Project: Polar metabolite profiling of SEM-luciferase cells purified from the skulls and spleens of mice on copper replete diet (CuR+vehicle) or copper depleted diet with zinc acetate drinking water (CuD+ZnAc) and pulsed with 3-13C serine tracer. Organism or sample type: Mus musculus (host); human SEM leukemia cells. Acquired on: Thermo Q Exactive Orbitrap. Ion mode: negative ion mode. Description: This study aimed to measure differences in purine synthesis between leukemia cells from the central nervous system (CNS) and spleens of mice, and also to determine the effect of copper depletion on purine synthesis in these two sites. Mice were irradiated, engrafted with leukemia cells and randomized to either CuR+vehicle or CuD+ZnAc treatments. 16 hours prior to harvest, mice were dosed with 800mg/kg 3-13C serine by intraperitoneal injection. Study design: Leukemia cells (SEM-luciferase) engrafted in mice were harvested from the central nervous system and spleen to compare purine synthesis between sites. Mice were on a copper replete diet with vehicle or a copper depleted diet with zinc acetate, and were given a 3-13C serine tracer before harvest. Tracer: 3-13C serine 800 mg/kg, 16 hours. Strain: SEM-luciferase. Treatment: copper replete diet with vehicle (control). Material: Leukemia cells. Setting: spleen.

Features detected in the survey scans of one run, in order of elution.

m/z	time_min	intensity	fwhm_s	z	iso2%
420.023	9.89	1.6e6	13	1	-
184.062	9.89	2.8e5	39	-	-
421.041	9.89	2.8e5	20	-	-
408.956	9.89	2.4e5	10	-	-
216.929	9.91	3.5e6	17	-	-
492.943	9.91	2.3e6	16	1	-
80.965	9.91	1.6e6	14	-	-
261.110	9.91	1.5e6	12	-	-
198.918	9.91	1.4e6	15	-	-
118.952	9.91	9.5e5	32	-	-
273.002	9.91	9.3e5	18	-	-
412.883	9.91	7.7e5	12	-	-
357.000	9.91	4.2e5	14	-	-
459.907	9.91	3.0e5	20	-	-
296.983	9.91	2.8e5	15	-	-
236.903	9.91	2.5e5	8	-	-
189.041	9.91	2.0e5	18	-	-
333.060	9.93	2.9e6	13	1	-
279.940	9.93	2.2e5	8	-	-
280.036	9.95	7.0e5	21	-	-
177.004	9.95	6.8e5	18	-	-
337.042	9.95	5.7e5	16	-	-
232.903	9.95	2.9e5	14	-	-
298.157	9.95	2.5e5	7	-	-
314.994	9.95	2.5e5	7	-	-
336.888	9.95	2.3e5	7	-	-
187.062	9.95	2.1e5	8	-	-
112.004	9.95	1.8e5	10	-	-
377.018	9.97	3.2e6	10	1	-
259.023	9.97	2.3e6	14	-	-
393.013	9.97	2.0e6	12	1	-
395.028	9.97	1.3e6	13	-	-
270.987	9.97	8.0e5	30	-	-
392.017	9.97	5.5e5	10	-	-
293.052	9.97	4.2e5	32	-	-
394.032	9.97	3.9e5	14	-	-
254.914	9.97	3.7e5	17	-	-
136.962	9.97	3.4e5	26	-	-
320.076	9.97	2.8e5	14	-	-
537.055	9.97	1.7e5	9	-	-
161.046	9.99	2.2e6	18	-	-
133.009	9.99	1.2e6	10	-	-
376.022	9.99	8.7e5	10	-	-
277.033	9.99	6.2e5	13	-	-
276.988	9.99	3.9e5	40	-	-
407.084	9.99	3.9e5	59	-	-
98.490	9.99	3.7e5	45	-	-
173.082	9.99	3.2e5	18	-	-
434.040	9.99	2.9e5	14	-	-
225.062	9.99	2.6e5	8	-	-
154.051	9.99	2.5e5	7	-	-
164.036	9.99	2.4e5	12	-	-
332.032	10.01	2.7e6	15	-	-
350.026	10.01	1.5e6	22	-	-
318.016	10.01	8.9e5	12	-	-
299.016	10.01	7.7e5	10	-	-
185.969	10.01	2.4e5	13	-	-
199.025	10.01	2.3e5	12	-	-
336.063	10.02	8.9e5	10	-	-
361.023	10.02	6.8e5	17	-	-
201.039	10.02	4.2e5	14	-	-
215.033	10.02	3.8e5	10	-	-
396.972	10.02	3.4e5	14	-	-
101.036	10.02	2.6e5	47	-	-
281.249	10.02	2.3e5	27	-	-
87.009	10.04	3.6e6	18	-	-
319.012	10.04	3.1e6	12	1	-
135.019	10.04	3.0e6	14	-	-
350.042	10.04	1.3e6	15	-	-
230.991	10.04	4.8e5	14	-	-
239.078	10.04	3.3e5	18	-	-
152.996	10.04	3.3e5	37	-	-
119.017	10.04	2.6e5	14	-	-
238.977	10.04	2.2e5	8	-	-
112.052	10.04	2.2e5	15	-	-
127.999	10.06	2.1e5	16	-	-
137.028	10.06	2.0e5	8	-	-
348.027	10.08	3.2e6	22	-	-
71.014	10.08	2.1e6	15	-	-
305.033	10.08	9.7e5	20	-	-
252.974	10.08	8.9e5	13	-	-
308.993	10.08	6.8e5	9	-	-
441.071	10.08	4.0e5	18	-	-
294.984	10.08	3.6e5	27	-	-
351.028	10.08	3.5e5	24	-	-
301.021	10.08	3.5e5	16	-	-
113.036	10.08	2.3e5	32	-	-
481.065	10.08	2.3e5	18	-	-
130.051	10.08	2.3e5	31	-	-
511.076	10.08	2.2e5	24	-	-
367.042	10.08	2.1e5	8	-	-
221.061	10.10	2.3e6	15	1	-
133.019	10.10	1.8e6	12	-	-
133.023	10.10	5.2e5	7	-	-
132.974	10.10	4.7e5	12	-	-
159.011	10.10	4.7e5	13	-	-
543.031	10.10	4.5e5	14	-	-
172.002	10.10	3.5e5	27	-	-
100.012	10.10	2.9e5	13	-	-
407.065	10.10	2.9e5	7	-	-
241.036	10.10	2.4e5	23	-	-
305.041	10.10	2.1e5	5	-	-
168.031	10.10	2.0e5	21	-	-
303.037	10.12	1.7e6	27	-	-
80.965	10.12	1.6e6	211	-	-
314.021	10.12	5.6e5	13	-	-
259.046	10.12	4.6e5	22	-	-
263.041	10.12	3.4e5	17	-	-
265.148	10.12	3.0e5	48	-	-
154.051	10.12	2.9e5	16	-	-
337.331	10.12	2.7e5	22	-	-
261.073	10.12	2.5e5	12	-	-
352.973	10.12	2.4e5	18	-	-
91.022	10.12	2.0e5	16	-	-
170.994	10.14	3.0e6	15	1	-
315.017	10.14	2.2e6	13	1	-
307.031	10.14	2.1e6	14	1	-
265.057	10.14	7.7e5	17	-	-
629.138	10.14	6.9e5	15	1	-
195.030	10.14	3.7e5	18	-	-
133.005	10.14	3.4e5	7	-	-
187.025	10.14	3.2e5	55	-	-
124.023	10.14	3.0e5	30	-	-
198.005	10.14	2.9e5	18	-	-
130.088	10.14	2.7e5	40	-	-
197.971	10.14	2.6e5	8	-	-
224.057	10.14	2.5e5	41	-	-
164.072	10.14	2.5e5	8	-	-
362.994	10.14	2.2e5	22	-	-
384.051	10.14	1.9e5	10	-	-
433.063	10.14	1.8e5	15	-	-
200.021	10.14	1.7e5	14	-	-
323.063	10.16	3.6e6	32	1	-
316.037	10.16	1.3e6	14	-	-
309.047	10.16	7.6e5	18	-	-
467.036	10.16	7.5e5	12	-	-
461.058	10.16	6.2e5	14	-	-
256.237	10.16	6.1e5	36	-	-
175.033	10.16	5.2e5	16	-	-
125.036	10.16	4.5e5	12	-	-
565.014	10.16	3.7e5	13	-	-
272.476	10.16	3.5e5	13	-	-
213.041	10.16	3.4e5	16	-	-
172.026	10.16	3.2e5	21	-	-
226.182	10.16	3.0e5	116	-	-
600.930	10.16	3.0e5	16	-	-
662.991	10.16	2.5e5	14	-	-
235.046	10.16	2.5e5	23	-	-
82.030	10.16	2.3e5	28	-	-
401.058	10.16	1.7e5	6	-	-
365.037	10.18	3.7e6	32	1	-
502.953	10.18	1.5e6	15	1	18
480.983	10.18	1.1e6	14	1	-
382.552	10.18	9.4e5	12	-	-
373.023	10.18	6.9e5	17	-	-
257.031	10.18	6.6e5	13	-	-
96.978	10.18	4.6e5	25	-	-
465.071	10.18	4.1e5	15	-	-
347.027	10.18	3.2e5	12	-	-
190.012	10.18	2.7e5	20	-	-
104.035	10.18	2.6e5	14	-	-
189.041	10.18	2.4e5	8	-	-
94.030	10.18	2.3e5	15	-	-
291.009	10.18	2.2e5	16	-	-
380.053	10.18	1.7e5	16	-	-
168.991	10.20	2.2e6	14	-	-
391.089	10.20	3.1e5	14	-	-
866.130	10.20	2.8e5	16	-	-
199.025	10.20	2.3e5	14	-	-
335.017	10.20	1.9e5	22	-	-
187.061	10.20	1.8e5	17	-	-
495.081	10.20	1.4e5	10	-	-
185.009	10.22	5.3e5	51	-	-
432.560	10.22	3.4e5	12	-	-
343.008	10.22	2.8e5	12	-	-
254.972	10.22	2.5e5	17	-	-
229.036	10.22	2.3e5	8	-	-
273.976	10.22	1.7e5	8	-	-
380.065	10.24	7.7e5	21	-	-
249.062	10.24	5.8e5	14	-	-
568.984	10.24	4.9e5	22	-	-
275.014	10.24	3.5e5	80	-	-
564.965	10.24	2.8e5	10	-	-
180.031	10.24	2.4e5	16	-	-
144.997	10.24	1.7e5	7	-	-
269.132	10.24	1.5e5	14	-	-
99.009	10.26	2.8e6	58	-	-
250.972	10.26	1.3e6	15	2	-
88.988	10.26	1.1e6	60	-	-
203.068	10.26	4.3e5	14	-	-
277.038	10.26	3.7e5	16	-	-
247.046	10.26	3.5e5	23	-	-
381.032	10.26	3.4e5	10	-	-
459.907	10.26	3.0e5	24	-	-
379.069	10.26	2.0e5	13	-	-
154.015	10.27	1.1e6	82	-	-
389.018	10.27	9.6e5	13	-	-
126.020	10.27	5.7e5	96	-	-
401.017	10.27	4.2e5	18	-	-
227.202	10.27	3.0e5	92	-	-
173.046	10.27	2.8e5	72	-	-
388.022	10.27	2.7e5	15	-	-
214.049	10.27	2.7e5	15	-	-
476.074	10.27	1.8e5	12	-	-
124.003	10.27	1.5e5	8	-	-
223.025	10.27	1.4e5	7	-	-
289.034	10.29	1.1e6	15	-	-
477.070	10.29	6.3e5	15	-	-
386.017	10.29	4.0e5	13	-	-
392.017	10.29	3.7e5	16	-	-
653.078	10.29	3.0e5	10	-	-
405.013	10.29	2.6e5	18	-	-
298.157	10.29	2.3e5	13	-	-
226.997	10.29	2.3e5	14	-	-
149.010	10.29	2.0e5	8	-	-
409.033	10.29	2.0e5	15	-	-
112.004	10.29	1.8e5	17	-	-
197.997	10.31	9.3e5	30	-	-
219.969	10.31	3.0e5	40	-	-
274.141	10.31	2.0e5	13	-	-
326.974	10.33	9.5e5	14	-	-
175.062	10.33	2.8e5	16	-	-
235.046	10.33	2.2e5	8	-	-
267.015	10.33	2.2e5	5	-	-
200.998	10.33	2.0e5	20	-	-
88.988	10.35	1.7e6	6	-	-
197.977	10.35	1.0e6	22	-	-
307.048	10.35	9.7e5	15	-	-
89.006	10.35	3.3e5	14	-	-
313.165	10.35	2.8e5	13	-	-
269.213	10.35	2.3e5	37	-	-
310.115	10.35	1.6e5	5	-	-
217.036	10.37	1.8e6	18	1	-
535.038	10.37	7.4e5	15	-	-
348.956	10.37	2.6e5	12	-	-
328.938	10.37	2.0e5	10	-	-
228.997	10.39	2.9e6	15	-	-
87.009	10.39	2.0e6	46	-	-
437.020	10.39	2.0e6	10	1	-
157.012	10.39	1.7e6	15	-	-
319.044	10.39	6.1e5	20	-	-
795.057	10.39	4.9e5	9	-	-
161.036	10.39	3.1e5	50	-	-
154.051	10.39	2.8e5	10	-	-
278.057	10.39	2.7e5	7	-	-
91.717	10.39	2.3e5	9	-	-
261.026	10.39	2.3e5	15	-	-
107.996	10.39	2.0e5	12	-	-
326.964	10.39	1.9e5	7	-	-
422.791	10.39	1.8e5	8	-	-
415.038	10.41	1.6e6	16	1	-
72.993	10.41	1.3e6	36	-	-
483.045	10.41	4.3e5	16	-	-
198.005	10.41	3.9e5	17	-	-
459.001	10.41	3.4e5	13	-	-
187.098	10.41	3.0e5	55	-	-
202.036	10.41	2.7e5	9	-	-
105.758	10.41	2.4e5	14	-	-
164.072	10.41	2.0e5	17	-	-
304.992	10.41	1.8e5	10	-	-
101.061	10.41	1.7e5	16	-	-
279.053	10.43	8.0e5	14	-	-
417.008	10.43	4.0e5	16	-	-
685.011	10.43	3.9e5	6	-	-
370.017	10.43	2.6e5	13	-	-
135.025	10.45	1.3e6	20	-	-
195.051	10.45	5.3e5	24	-	-
184.002	10.45	4.4e5	12	-	-
135.034	10.47	1.4e6	12	-	-
587.032	10.47	1.0e6	10	-	-
153.991	10.47	5.1e5	17	-	-
453.022	10.47	5.0e5	15	-	-
135.072	10.47	4.2e5	18	-	-
154.002	10.47	3.6e5	10	-	-
306.052	10.47	3.1e5	14	-	-
144.997	10.47	2.6e5	9	-	-
156.013	10.47	2.3e5	10	-	-
182.046	10.47	1.3e5	13	-	-
152.989	10.49	2.0e6	6	-	-
135.026	10.49	9.4e5	10	-	-
522.043	10.49	6.9e5	12	-	-
423.000	10.49	6.6e5	12	-	-
189.052	10.49	6.0e5	14	-	-
135.971	10.49	3.1e5	35	-	-
311.063	10.49	3.0e5	25	-	-
603.991	10.49	2.1e5	10	-	-
118.023	10.49	2.0e5	12	-	-
379.034	10.51	3.5e6	22	-	-
736.986	10.51	8.8e5	15	1	-
170.958	10.51	5.2e5	18	-	-
216.951	10.51	2.0e5	8	-	-
291.036	10.51	1.8e5	21	-	-
164.036	10.51	1.8e5	21	-	-
91.022	10.51	1.6e5	18	-	-
378.037	10.52	9.8e5	21	-	-
243.015	10.52	6.6e5	13	-	-
365.521	10.52	3.9e5	7	-	-
519.191	10.52	3.5e5	30	-	-
136.950	10.52	2.6e5	13	-	-
111.994	10.52	1.7e5	20	-	-
368.009	10.54	1.2e6	17	1	-
456.994	10.54	1.1e6	21	1	-
197.997	10.54	9.0e5	16	-	-
289.116	10.54	8.5e5	13	-	-
424.043	10.54	4.4e5	9	-	-
153.031	10.54	3.2e5	46	-	-
182.976	10.54	3.1e5	25	-	-
228.984	10.54	2.9e5	23	-	-
732.051	10.54	2.8e5	10	-	-
167.989	10.54	2.6e5	22	-	-
196.062	10.54	2.1e5	39	-	-
546.504	10.56	2.9e6	12	2	-
132.030	10.56	2.8e6	6	-	-
735.984	10.56	2.5e6	17	-	-
152.989	10.56	1.9e6	6	-	-
744.087	10.56	4.3e5	20	-	-
833.961	10.56	3.8e5	7	-	-
586.013	10.56	3.4e5	15	-	-
310.989	10.56	3.3e5	20	-	-
726.955	10.56	3.2e5	15	-	-
317.053	10.56	2.6e5	14	-	-
175.036	10.58	2.4e6	5	-	-
367.487	10.58	1.4e6	17	2	-
668.980	10.58	1.1e6	17	1	32
546.972	10.58	1.1e6	16	-	-
197.978	10.58	9.9e5	29	-	-
281.965	10.58	8.9e5	17	-	-
252.491	10.58	7.2e5	15	-	-
577.949	10.58	6.3e5	8	-	-
533.207	10.58	5.8e5	14	-	-
304.983	10.58	5.4e5	28	-	-
603.966	10.58	5.2e5	17	-	-
647.920	10.58	3.8e5	18	-	-
632.473	10.58	3.2e5	10	-	-
106.023	10.58	2.8e5	24	-	-
379.069	10.58	2.8e5	12	-	-
570.966	10.60	3.5e6	13	1	15
286.478	10.60	1.2e6	14	2	-
282.462	10.60	1.2e6	14	2	-
285.978	10.60	1.1e6	8	-	-
293.486	10.60	9.2e5	13	2	-
394.902	10.60	7.7e5	13	-	-
380.065	10.60	7.7e5	15	-	-
447.993	10.60	7.1e5	12	-	-
506.021	10.60	6.9e5	13	-	-
347.061	10.60	6.4e5	25	-	-
547.967	10.60	6.4e5	12	-	-
371.540	10.60	6.0e5	14	-	-
505.950	10.60	4.9e5	12	-	-
200.994	10.60	4.6e5	12	-	-
869.051	10.60	3.9e5	8	-	-
567.939	10.60	3.9e5	12	-	-
558.913	10.60	3.3e5	12	-	-
189.022	10.60	3.3e5	15	-	-
130.088	10.60	3.1e5	50	-	-
442.976	10.60	3.0e5	13	-	-
350.484	10.60	2.8e5	12	-	-
598.469	10.60	2.2e5	9	-	-
410.104	10.60	2.2e5	14	-	-
549.940	10.62	2.2e6	18	1	20
312.464	10.62	1.2e6	12	2	-
573.966	10.62	1.0e6	17	1	-
781.461	10.62	9.0e5	10	2	-
538.950	10.62	6.9e5	12	2	-
158.926	10.62	5.8e5	16	-	-
164.028	10.62	5.0e5	16	-	-
272.481	10.62	4.7e5	16	-	-
792.448	10.62	4.3e5	10	2	-
909.994	10.62	3.2e5	9	-	-
199.171	10.62	3.2e5	127	-	-
357.971	10.62	2.8e5	16	-	-
954.993	10.62	2.7e5	7	-	-
166.051	10.62	2.4e5	60	-	-
424.965	10.62	2.2e5	14	-	-
281.464	10.64	3.0e6	14	-	-
465.477	10.64	1.9e6	12	2	-
323.030	10.64	1.9e6	16	1	-
587.981	10.64	1.7e6	16	-	-
563.937	10.64	1.5e6	14	1	39
372.004	10.64	1.1e6	17	1	-
197.997	10.64	1.0e6	20	-	-
311.470	10.64	9.9e5	13	2	-
466.478	10.64	9.5e5	6	-	-
576.948	10.64	8.5e5	12	2	-
276.981	10.64	7.2e5	12	-	-
539.949	10.64	5.9e5	8	-	-
260.861	10.64	5.7e5	14	-	-
445.006	10.64	5.5e5	8	-	-
770.476	10.64	5.3e5	5	2	-
154.004	10.64	5.2e5	21	-	-
466.003	10.64	5.0e5	15	-	-
272.000	10.64	4.8e5	15	-	-
290.968	10.64	4.7e5	15	-	-
589.981	10.64	4.3e5	20	-	-
509.948	10.64	4.0e5	18	-	-
565.963	10.64	3.5e5	14	2	-
278.952	10.64	3.4e5	15	-	-
623.949	10.64	3.4e5	9	-	-
931.964	10.64	3.2e5	12	-	-
723.915	10.64	3.2e5	18	-	-
